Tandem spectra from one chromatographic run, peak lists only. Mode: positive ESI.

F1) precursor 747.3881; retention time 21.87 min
184.0732 / 999, 185.0770 / 111, 662.2952 / 58, 463.2218 / 49, 525.1661 / 48, 663.3277 / 41, 659.2778 / 39, 723.7711 / 38, 740.2750 / 35, 341.3042 / 34

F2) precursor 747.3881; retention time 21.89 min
729.5778 / 999, 649.5087 / 461, 606.6952 / 318, 687.4358 / 282, 702.3557 / 267, 184.0327 / 259, 715.5504 / 241, 659.3344 / 158, 463.2893 / 154, 562.5215 / 135

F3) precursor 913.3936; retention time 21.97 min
895.6575 / 999, 653.5831 / 320, 877.5936 / 197, 728.6653 / 157, 825.6305 / 155, 881.6257 / 132, 894.7770 / 128, 826.6575 / 94, 828.5291 / 86, 904.2301 / 84

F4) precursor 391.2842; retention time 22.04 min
279.1233 / 999, 148.9488 / 875, 113.0398 / 369, 166.9679 / 220, 261.0995 / 218, 251.0721 / 140, 373.3153 / 100, 374.2367 / 38, 346.2923 / 34, 260.2714 / 32

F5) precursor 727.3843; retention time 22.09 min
669.3302 / 999, 613.2678 / 782, 184.0731 / 552, 369.1823 / 384, 557.2078 / 199, 313.1159 / 62, 629.5467 / 57, 185.0776 / 57, 116.9666 / 56, 500.4855 / 49

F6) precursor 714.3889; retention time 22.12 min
613.2692 / 999, 669.3318 / 948, 369.1830 / 540, 557.2065 / 317, 313.1202 / 112, 283.1094 / 46, 181.0260 / 41, 245.0936 / 26, 184.0733 / 23, 339.1718 / 20

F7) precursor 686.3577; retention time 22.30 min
669.3450 / 999, 431.0570 / 656, 183.9444 / 512, 429.1071 / 300, 668.4126 / 250, 430.0850 / 195, 545.4833 / 140, 355.0590 / 124, 357.1005 / 94, 546.3847 / 91

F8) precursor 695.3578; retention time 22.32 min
677.4424 / 999, 676.4706 / 467, 510.4449 / 328, 597.5224 / 310, 635.4565 / 280, 678.3333 / 248, 184.0543 / 231, 660.4475 / 227, 571.4813 / 201, 663.6305 / 194

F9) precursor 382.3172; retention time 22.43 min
103.0712 / 999, 175.0204 / 615, 364.2200 / 362, 337.3142 / 273, 365.2463 / 160, 322.1400 / 48, 319.2827 / 36, 308.2624 / 34, 231.0920 / 28, 222.1350 / 27

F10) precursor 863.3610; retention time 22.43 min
195.0360 / 999, 116.9681 / 752, 184.0733 / 216, 207.9981 / 44, 369.1830 / 32, 134.9787 / 31, 120.9662 / 19, 557.2050 / 18, 185.0776 / 17, 613.2689 / 16

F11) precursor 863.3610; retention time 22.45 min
669.3247 / 999, 194.9299 / 132, 845.5908 / 124, 719.4642 / 65, 678.5693 / 46, 670.3265 / 32, 776.6169 / 28, 733.5287 / 26, 689.4404 / 25, 718.3575 / 24

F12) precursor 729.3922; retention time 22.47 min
671.3881 / 999, 670.4143 / 263, 711.4747 / 129, 669.4734 / 61, 653.2699 / 54, 547.4922 / 52, 544.5530 / 47, 588.5745 / 39, 184.1033 / 35, 685.5869 / 33

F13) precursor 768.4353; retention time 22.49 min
669.3319 / 999, 100.1123 / 979, 613.2692 / 840, 369.1831 / 385, 557.2067 / 224, 184.0734 / 182, 313.1201 / 62, 283.1100 / 26, 181.0264 / 21, 339.1690 / 12

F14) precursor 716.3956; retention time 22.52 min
671.3374 / 999, 615.2750 / 873, 184.0732 / 323, 614.2714 / 271, 370.1857 / 256, 559.2119 / 216, 371.1886 / 201, 369.1832 / 147, 558.2100 / 122, 670.3331 / 101

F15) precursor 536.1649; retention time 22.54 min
299.0619 / 999, 281.0513 / 824, 149.0449 / 629, 415.0368 / 480, 344.9764 / 250, 359.0284 / 162, 221.0844 / 147, 341.0184 / 107, 223.0637 / 106, 167.0553 / 104

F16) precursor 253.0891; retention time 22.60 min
235.1218 / 999, 210.9289 / 751, 194.9828 / 443, 217.1887 / 241, 207.0740 / 157, 197.1538 / 143, 193.0618 / 135, 168.9554 / 105, 179.0880 / 76, 111.1301 / 57

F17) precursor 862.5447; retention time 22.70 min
718.4937 / 999, 844.5831 / 774, 726.4883 / 590, 732.5146 / 426, 688.4346 / 335, 677.5380 / 150, 478.4140 / 137, 183.9869 / 135, 700.4424 / 108, 689.5627 / 103

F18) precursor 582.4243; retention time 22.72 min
526.2299 / 999, 524.4926 / 219, 525.2530 / 167, 527.2583 / 115, 582.4218 / 61, 564.4330 / 47, 537.4603 / 45, 519.4609 / 41, 371.0910 / 31, 501.4603 / 25

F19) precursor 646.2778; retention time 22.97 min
602.4590 / 999, 505.3932 / 408, 628.2647 / 360, 184.0552 / 321, 225.9594 / 243, 506.3755 / 241, 305.8683 / 75, 629.3549 / 68, 603.3955 / 62, 587.4095 / 39

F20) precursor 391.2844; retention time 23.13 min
148.9528 / 999, 279.1121 / 975, 113.0677 / 359, 260.9736 / 274, 166.9833 / 212, 373.2823 / 118, 195.0832 / 85, 374.0894 / 38, 251.1213 / 22, 328.2354 / 20

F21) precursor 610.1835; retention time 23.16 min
355.0700 / 999, 184.0732 / 435, 285.0097 / 393, 221.0842 / 319, 299.0619 / 206, 149.0449 / 190, 281.0512 / 178, 400.9848 / 151, 239.0949 / 140, 415.0371 / 89

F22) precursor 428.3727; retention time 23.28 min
369.2560 / 999, 340.9821 / 330, 318.8513 / 277, 383.1830 / 193, 270.2121 / 153, 365.2503 / 121, 267.1936 / 118, 370.2870 / 113, 269.1444 / 102, 410.3311 / 73

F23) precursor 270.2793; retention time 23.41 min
252.1653 / 999, 253.1517 / 568, 158.1028 / 361, 234.2599 / 134, 225.2392 / 84, 210.0724 / 80, 242.2956 / 64, 228.1528 / 63, 261.0583 / 51, 253.9016 / 51

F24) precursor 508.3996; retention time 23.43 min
445.2811 / 999, 463.2587 / 341, 307.1402 / 235, 367.3048 / 163, 490.3253 / 160, 305.2529 / 21, 421.2225 / 21, 446.2550 / 15, 449.3021 / 15, 289.1518 / 13

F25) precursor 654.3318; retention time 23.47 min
637.3806 / 999, 636.3460 / 150, 591.4377 / 85, 469.4672 / 54, 596.3884 / 50, 598.2631 / 45, 573.5234 / 43, 341.3274 / 34, 609.6953 / 28, 513.7295 / 21

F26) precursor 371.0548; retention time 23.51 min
355.0592 / 999, 328.9500 / 985, 259.1076 / 288, 352.9793 / 259, 194.9387 / 225, 295.0155 / 104, 146.9794 / 79, 241.1153 / 77, 128.9155 / 74, 311.1534 / 72

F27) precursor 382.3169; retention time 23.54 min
103.0755 / 999, 364.2201 / 55, 222.1498 / 54, 123.1179 / 50, 221.8433 / 46, 157.1033 / 41, 202.9614 / 41, 198.0463 / 39, 120.1202 / 38

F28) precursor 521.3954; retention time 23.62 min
505.1145 / 999, 503.3231 / 382, 504.3823 / 328, 283.0177 / 315, 281.0836 / 161, 476.1402 / 139, 461.4004 / 90, 184.0252 / 83, 445.3916 / 76, 282.0835 / 74

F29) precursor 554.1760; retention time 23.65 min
371.0629 / 999, 537.4443 / 688, 536.4210 / 410, 509.4822 / 395, 518.9692 / 245, 491.4932 / 199, 535.5320 / 163, 449.1008 / 114, 494.5450 / 61, 431.2959 / 51

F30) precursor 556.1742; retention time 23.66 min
538.3215 / 999, 493.2964 / 795, 539.3305 / 750, 373.1003 / 668, 511.3829 / 454, 316.0000 / 291, 371.1892 / 267, 372.2226 / 207, 496.3054 / 190, 471.4627 / 136

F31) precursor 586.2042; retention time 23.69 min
375.0989 / 999, 373.1077 / 899, 374.1124 / 524, 523.1643 / 299, 372.1758 / 182, 371.0988 / 95, 540.8262 / 51, 225.0387 / 45, 357.1152 / 43, 359.0711 / 34

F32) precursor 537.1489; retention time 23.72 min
300.0627 / 999, 299.0622 / 933, 149.0451 / 897, 282.0518 / 846, 281.0510 / 788, 416.0369 / 671, 345.9770 / 297, 415.0364 / 213, 360.0277 / 194, 150.0435 / 188

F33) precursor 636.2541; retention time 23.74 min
371.0301 / 999, 524.4225 / 771, 591.3973 / 672, 184.0222 / 657, 618.4999 / 367, 617.6476 / 249, 519.1321 / 231, 353.1178 / 180, 573.5680 / 120, 579.2663 / 116

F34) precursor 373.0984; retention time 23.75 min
287.0067 / 999, 285.0099 / 198, 357.0670 / 185, 268.9960 / 184, 286.0099 / 163, 301.0594 / 103, 283.0485 / 72, 283.2628 / 68, 270.9750 / 44, 149.0453 / 40

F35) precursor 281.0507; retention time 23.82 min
263.2083 / 999, 245.1788 / 241, 221.1447 / 159, 235.2233 / 127, 153.0274 / 109, 264.1786 / 103, 207.1945 / 82, 165.2090 / 81, 246.2108 / 71, 123.1023 / 71

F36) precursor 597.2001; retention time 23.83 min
367.3564 / 999, 579.3922 / 566, 541.2902 / 484, 534.4888 / 378, 537.2037 / 376, 552.3829 / 319, 539.2578 / 289, 456.3327 / 283, 533.4541 / 239, 580.7811 / 186

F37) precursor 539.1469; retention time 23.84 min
522.1618 / 999, 506.1524 / 370, 521.4138 / 341, 284.1169 / 90, 282.0294 / 85, 283.0473 / 85, 520.4149 / 84, 493.1980 / 78, 479.3091 / 71, 494.1896 / 44

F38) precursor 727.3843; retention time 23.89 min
184.0594 / 999, 629.6508 / 802, 669.5302 / 408, 709.5801 / 280, 667.4380 / 213, 607.6450 / 177, 668.4785 / 93, 695.5612 / 89, 708.8502 / 87, 684.4661 / 80

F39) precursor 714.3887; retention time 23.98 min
613.2684 / 999, 669.3312 / 607, 369.1827 / 588, 557.2057 / 428, 184.0732 / 303, 313.1198 / 180, 283.1088 / 64, 181.0263 / 49, 245.0928 / 34, 501.1439 / 29

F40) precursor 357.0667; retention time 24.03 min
268.9646 / 999, 266.9798 / 250, 339.3244 / 215, 267.9801 / 189, 357.0702 / 182, 265.2487 / 169, 283.2822 / 126, 341.0228 / 102, 245.1672 / 59, 287.0028 / 56

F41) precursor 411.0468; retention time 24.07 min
217.0178 / 999, 327.0780 / 40, 369.1253 / 27

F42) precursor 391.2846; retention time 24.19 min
148.9760 / 999, 279.1248 / 920, 113.0787 / 299, 166.9662 / 204, 261.0708 / 191, 373.3124 / 133, 71.0863 / 115, 391.2864 / 53, 374.4240 / 31, 346.2434 / 18

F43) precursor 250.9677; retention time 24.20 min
233.1497 / 999, 215.1600 / 221, 205.2268 / 125, 175.1566 / 99, 193.1040 / 90, 195.0928 / 88, 123.1148 / 85, 223.1188 / 79, 210.0951 / 69, 181.0473 / 58

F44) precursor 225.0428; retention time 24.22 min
208.9699 / 999, 207.0557 / 478, 183.0790 / 121, 179.1651 / 62, 165.0828 / 48, 210.9890 / 47, 189.1723 / 46, 197.0522 / 37, 123.0443 / 27, 169.1152 / 26

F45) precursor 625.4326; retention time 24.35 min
607.4458 / 999, 440.3292 / 282, 580.5974 / 272, 339.3249 / 212, 562.5050 / 192, 608.3271 / 188, 219.1684 / 157, 369.1128 / 151, 565.3602 / 148, 567.4053 / 134

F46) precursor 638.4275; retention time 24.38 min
582.2451 / 999, 526.1828 / 204, 581.2424 / 144, 100.1122 / 127, 525.1809 / 65, 184.0733 / 61, 393.0867 / 39, 394.0900 / 35, 337.0248 / 14, 470.1170 / 12

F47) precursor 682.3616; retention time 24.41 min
581.2366 / 999, 637.2899 / 294, 525.1736 / 241, 353.1872 / 213, 637.3458 / 186, 184.0732 / 152, 393.0863 / 56, 100.1120 / 49, 525.2407 / 46, 297.1254 / 34

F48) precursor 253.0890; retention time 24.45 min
235.1512 / 999, 211.0188 / 598, 194.9904 / 394, 59.0280 / 221, 217.2762 / 207, 193.2006 / 151, 169.0306 / 114, 197.2345 / 92, 236.0825 / 71, 207.2073 / 65

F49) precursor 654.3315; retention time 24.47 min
637.3338 / 999, 636.5090 / 335, 591.5741 / 226, 390.3242 / 203, 513.4648 / 147, 611.3953 / 145, 265.1819 / 141, 609.3980 / 94, 573.4581 / 92, 469.4022 / 78

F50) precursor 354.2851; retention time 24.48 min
103.0617 / 999, 175.0538 / 643, 337.2230 / 324, 266.9679 / 212, 336.2596 / 138, 313.2131 / 61, 295.2298 / 54, 309.2554 / 42, 339.0492 / 13, 119.0762 / 12

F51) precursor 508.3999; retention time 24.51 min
445.3056 / 999, 307.1684 / 348, 463.3360 / 338, 490.3821 / 105, 445.9781 / 45, 289.1259 / 36, 367.3677 / 32, 462.5319 / 25, 491.2209 / 23, 141.0869 / 20

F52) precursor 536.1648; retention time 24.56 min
299.0618 / 999, 281.0511 / 813, 149.0448 / 613, 415.0367 / 411, 344.9762 / 250, 359.0284 / 149, 167.0553 / 126, 221.0841 / 122, 341.0178 / 101, 223.0635 / 92

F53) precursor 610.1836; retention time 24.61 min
285.0096 / 999, 355.0696 / 941, 221.0840 / 571, 149.0447 / 479, 299.0617 / 454, 281.0510 / 329, 400.9844 / 309, 239.0948 / 257, 266.9989 / 194, 418.9949 / 152

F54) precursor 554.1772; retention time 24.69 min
509.3875 / 999, 537.4916 / 817, 491.4667 / 808, 510.4979 / 610, 536.3738 / 497, 473.3094 / 370, 508.4257 / 146, 535.3721 / 130, 431.2687 / 119, 493.4118 / 93

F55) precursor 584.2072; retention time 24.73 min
373.0547 / 999, 371.0505 / 346, 372.0777 / 270, 521.2135 / 235, 357.0599 / 58, 539.4391 / 51, 447.1998 / 45, 566.4976 / 44, 311.2896 / 41, 567.4452 / 40

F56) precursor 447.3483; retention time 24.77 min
289.0923 / 999, 430.9886 / 931, 141.0689 / 824, 429.2996 / 337, 307.1725 / 310, 85.0995 / 204, 447.3437 / 193, 99.0567 / 191, 384.2806 / 115, 402.3809 / 63

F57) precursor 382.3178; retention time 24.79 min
103.0284 / 999, 364.2483 / 544, 175.1088 / 540, 341.2183 / 330, 337.0908 / 246, 322.2894 / 209, 365.2716 / 118, 340.1725 / 58, 347.3574 / 52, 320.2552 / 40

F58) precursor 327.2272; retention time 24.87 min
250.9551 / 999, 309.1898 / 182, 284.2723 / 179, 174.9100 / 102, 310.0758 / 56, 285.2453 / 52, 281.2228 / 50, 253.1602 / 48, 267.2507 / 43, 88.1251 / 41

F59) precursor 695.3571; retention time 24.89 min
677.2898 / 999, 637.4155 / 285, 632.3805 / 247, 650.4675 / 240, 597.5940 / 236, 571.4733 / 232, 678.4897 / 226, 660.5714 / 198, 510.5030 / 168, 639.4114 / 163

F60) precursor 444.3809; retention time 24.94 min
399.1644 / 999, 381.2413 / 679, 427.3516 / 380, 426.3709 / 325, 363.2812 / 203, 339.2563 / 143, 345.2634 / 90, 384.4028 / 90, 281.2825 / 64, 340.9185 / 62

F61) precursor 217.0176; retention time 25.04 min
199.1107 / 999, 157.0820 / 809, 175.9491 / 642, 173.0654 / 518, 155.0324 / 355, 117.1042 / 156, 189.1501 / 138, 142.0533 / 118, 200.1353 / 96, 175.0069 / 73

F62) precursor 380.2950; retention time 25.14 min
268.1226 / 999, 380.2926 / 791, 339.1727 / 751, 324.2255 / 693, 321.1983 / 276, 335.2262 / 158, 362.2492 / 146, 363.2911 / 97, 269.0632 / 86, 325.2938 / 61

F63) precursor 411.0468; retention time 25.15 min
217.0180 / 999, 369.1249 / 36, 327.0784 / 26

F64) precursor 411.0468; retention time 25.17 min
217.0076 / 999, 393.2774 / 82, 369.0924 / 27, 351.3016 / 15, 394.3671 / 14, 353.2811 / 13

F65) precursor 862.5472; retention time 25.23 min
844.5912 / 999, 677.5464 / 424, 624.4193 / 384, 775.5951 / 247, 594.4470 / 208, 638.4459 / 192, 496.4048 / 183, 183.9676 / 182, 655.6196 / 137, 646.4001 / 126

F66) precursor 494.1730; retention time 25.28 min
449.2571 / 999, 476.3392 / 966, 431.2195 / 389, 475.4417 / 181, 477.2323 / 171, 293.0704 / 162, 445.1777 / 154, 307.2170 / 122, 436.2955 / 116, 458.2823 / 90

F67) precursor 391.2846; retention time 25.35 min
148.9941 / 999, 279.1273 / 842, 113.0787 / 345, 261.0464 / 281, 166.9970 / 214, 71.1030 / 149, 373.3603 / 114, 346.2355 / 66, 279.7504 / 41, 374.3839 / 19

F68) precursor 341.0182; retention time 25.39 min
324.9396 / 999, 323.1291 / 347, 281.1750 / 240, 325.9914 / 211, 285.1379 / 162, 322.2243 / 145, 186.9173 / 140, 299.2092 / 137, 172.9805 / 104, 243.0647 / 101

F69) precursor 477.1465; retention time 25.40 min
459.3868 / 999, 460.3182 / 297, 419.3151 / 244, 417.2823 / 165, 458.3517 / 143, 414.3358 / 142, 403.3131 / 117, 363.1535 / 98, 359.2746 / 87, 435.2723 / 87

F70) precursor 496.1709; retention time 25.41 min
478.3328 / 999, 479.3731 / 231, 451.4115 / 167, 183.9418 / 153, 433.2206 / 135, 355.3424 / 104, 447.1339 / 89, 425.3098 / 88, 415.2571 / 68, 477.3505 / 64

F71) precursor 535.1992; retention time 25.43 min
517.4899 / 999, 516.8757 / 534, 341.1309 / 423, 475.4591 / 329, 499.5110 / 311, 490.3694 / 271, 195.0459 / 233, 526.9460 / 228, 518.3536 / 176, 446.4490 / 147

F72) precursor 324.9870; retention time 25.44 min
307.1875 / 999, 306.2984 / 239, 289.3126 / 236, 265.1430 / 225, 308.0963 / 149, 267.2578 / 133, 279.2127 / 106, 269.2052 / 89, 193.2411 / 85, 280.1371 / 80

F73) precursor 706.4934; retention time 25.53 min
183.9519 / 999, 688.4500 / 310, 648.5248 / 244, 661.3998 / 115, 689.4612 / 63, 662.3943 / 60, 632.5540 / 49, 565.3891 / 45, 647.5148 / 37, 586.1622 / 36

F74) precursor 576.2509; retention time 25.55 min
558.2892 / 999, 559.4084 / 696, 445.1998 / 241, 518.3095 / 223, 531.2747 / 218, 513.2451 / 130, 418.1940 / 129, 388.3968 / 121, 516.2982 / 118, 308.1028 / 112

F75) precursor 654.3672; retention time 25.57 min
637.3353 / 999, 636.5657 / 174, 591.4041 / 147, 609.4962 / 65, 469.2989 / 61, 573.3114 / 34, 638.3240 / 33, 594.5589 / 22, 341.2214 / 20, 619.4741 / 19

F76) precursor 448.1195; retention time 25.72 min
294.3155 / 999, 362.0261 / 375, 344.0158 / 264, 361.0267 / 191, 149.0449 / 144, 343.0163 / 95, 360.0301 / 77, 151.0414 / 67, 342.0190 / 66, 150.0435 / 52

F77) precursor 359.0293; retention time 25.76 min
341.2408 / 999, 314.2554 / 675, 342.2912 / 495, 299.1802 / 337, 296.2347 / 254, 313.2299 / 240, 303.2571 / 179, 271.1012 / 167, 317.2528 / 166, 237.1818 / 113

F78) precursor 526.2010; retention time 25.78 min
449.1037 / 999, 508.3850 / 199, 481.2727 / 193, 448.1564 / 147, 509.3965 / 77, 447.2098 / 50, 463.4508 / 48, 449.7397 / 38, 341.2728 / 31, 470.2383 / 22

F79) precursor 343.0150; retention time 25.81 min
325.2228 / 999, 326.6521 / 713, 283.2487 / 615, 298.1307 / 613, 327.9648 / 357, 240.1804 / 336, 297.1974 / 312, 243.1112 / 236, 280.1412 / 215, 301.1231 / 198

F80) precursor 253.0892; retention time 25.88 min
235.1100 / 999, 210.9199 / 745, 194.9762 / 524, 217.1324 / 186, 207.1453 / 143, 193.0441 / 104, 169.0629 / 88, 123.0777 / 58, 183.1989 / 56, 179.1920 / 54

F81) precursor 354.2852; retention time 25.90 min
103.0419 / 999, 175.0539 / 702, 337.2197 / 349, 266.9693 / 175, 336.3549 / 130, 309.3197 / 42, 294.1797 / 14, 296.2703 / 12, 335.2549 / 11, 285.0721 / 11

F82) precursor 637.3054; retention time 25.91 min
637.3042 / 999, 581.2413 / 642, 525.1791 / 276, 393.0867 / 200, 353.1877 / 71, 337.0237 / 66, 469.1173 / 39, 184.0732 / 28, 147.1168 / 20, 449.1498 / 19

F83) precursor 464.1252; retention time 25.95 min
447.1475 / 999, 446.3670 / 634, 419.3346 / 573, 445.5093 / 275, 418.5044 / 75, 334.2974 / 70, 404.2883 / 70, 428.4660 / 69, 390.2503 / 56, 429.3880 / 53

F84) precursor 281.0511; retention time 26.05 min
263.2744 / 999, 245.2980 / 208, 221.2405 / 119, 262.2982 / 109, 235.2933 / 92, 105.0679 / 67, 223.1243 / 62, 264.2158 / 61, 207.1140 / 58, 239.1420 / 53

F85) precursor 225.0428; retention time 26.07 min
207.1420 / 999, 209.0030 / 818, 183.1130 / 371, 208.0846 / 188, 151.1210 / 149, 179.1431 / 122, 189.1672 / 117, 141.1812 / 109, 165.1427 / 88, 113.1066 / 67

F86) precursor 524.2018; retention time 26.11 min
506.3823 / 999, 447.1331 / 307, 183.9959 / 248, 479.3457 / 88, 339.3425 / 67, 507.3564 / 64, 505.4187 / 63, 461.3409 / 56, 469.2324 / 33, 464.2603 / 32

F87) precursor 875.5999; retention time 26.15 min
857.6012 / 999, 817.5787 / 912, 690.6897 / 516, 839.6576 / 260, 816.6460 / 171, 184.0127 / 124, 858.6613 / 123, 757.6107 / 114, 821.6646 / 108, 843.5789 / 108

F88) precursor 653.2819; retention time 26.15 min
597.2198 / 999, 541.1572 / 712, 653.2826 / 313, 329.0975 / 217, 409.0637 / 200, 485.0948 / 64, 99.0265 / 63, 353.0013 / 57, 385.1599 / 32, 147.1169 / 21

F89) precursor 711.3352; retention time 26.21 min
693.5767 / 999, 613.5304 / 432, 653.4558 / 400, 570.5394 / 333, 183.9763 / 315, 666.5684 / 290, 651.6056 / 243, 635.4438 / 216, 703.0459 / 165, 595.4506 / 162

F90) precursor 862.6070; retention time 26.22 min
184.0733 / 999, 207.9980 / 247, 120.9662 / 116, 124.9999 / 42, 679.4858 / 36, 219.1745 / 31, 110.0218 / 25, 775.5306 / 24, 336.1932 / 19, 95.0853 / 17

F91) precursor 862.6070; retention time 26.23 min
817.6072 / 999, 844.6039 / 237, 677.6874 / 105, 816.9395 / 86, 761.5049 / 78, 775.6288 / 47, 655.6591 / 28, 803.5087 / 25, 826.7122 / 25, 184.0569 / 24

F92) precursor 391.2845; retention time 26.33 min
149.0021 / 999, 279.1198 / 967, 113.0565 / 323, 166.9938 / 208, 261.0904 / 185, 71.1022 / 134, 373.3259 / 104, 260.2148 / 60, 346.1380 / 32, 331.3120 / 23

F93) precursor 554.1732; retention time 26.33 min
311.2945 / 999, 199.1327 / 777, 100.1118 / 60, 184.0735 / 27, 104.1070 / 26, 212.1586 / 23, 281.7861 / 22, 115.8566 / 22, 509.4268 / 22, 475.7136 / 21

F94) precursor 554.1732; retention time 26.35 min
311.2740 / 999, 491.2881 / 457, 199.0776 / 446, 509.4465 / 349, 536.4026 / 320, 537.3958 / 260, 535.7706 / 242, 508.6069 / 237, 496.4484 / 160, 473.4034 / 143

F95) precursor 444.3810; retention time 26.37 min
399.2047 / 999, 311.3271 / 796, 429.1537 / 472, 427.3471 / 463, 381.3259 / 440, 426.3438 / 285, 339.3248 / 128, 409.2835 / 112, 383.9882 / 95, 363.2617 / 88

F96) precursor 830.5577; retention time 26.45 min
812.5928 / 999, 794.5787 / 234, 183.9911 / 156, 690.4596 / 153, 645.6539 / 115, 674.4471 / 100, 813.6409 / 62, 689.5811 / 54, 390.3010 / 50, 478.3630 / 44

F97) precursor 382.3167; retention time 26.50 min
103.0482 / 999, 175.1459 / 471, 364.2777 / 424, 337.1912 / 294, 365.3757 / 113, 322.3312 / 72, 220.1626 / 47, 269.1387 / 33, 324.1807 / 33, 347.1823 / 30

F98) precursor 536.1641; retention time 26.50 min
299.0618 / 999, 281.0512 / 839, 149.0449 / 691, 344.9763 / 341, 415.0370 / 181, 167.0553 / 144, 359.0285 / 127, 221.0841 / 125, 326.9657 / 116, 223.0634 / 88

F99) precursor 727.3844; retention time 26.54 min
669.3763 / 999, 654.3422 / 690, 629.7059 / 278, 709.3878 / 205, 653.4377 / 137, 369.1056 / 87, 370.2195 / 85, 668.4065 / 60, 607.6299 / 47, 597.5541 / 37

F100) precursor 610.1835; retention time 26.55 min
355.0695 / 999, 221.0839 / 269, 285.0094 / 269, 299.0616 / 177, 149.0448 / 170, 281.0509 / 164, 239.0948 / 137, 400.9845 / 126, 415.0364 / 92, 418.9952 / 63

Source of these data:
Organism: Mus musculus
Instrument: LTQ Orbitrap Velos Pro
Study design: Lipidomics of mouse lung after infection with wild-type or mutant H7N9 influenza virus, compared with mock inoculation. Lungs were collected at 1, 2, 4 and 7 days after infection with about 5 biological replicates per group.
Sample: material: lung; method: lipidomics LC-MS/MS positive mode, LTQ Orbitrap Velos Pro; time: 1 days
Data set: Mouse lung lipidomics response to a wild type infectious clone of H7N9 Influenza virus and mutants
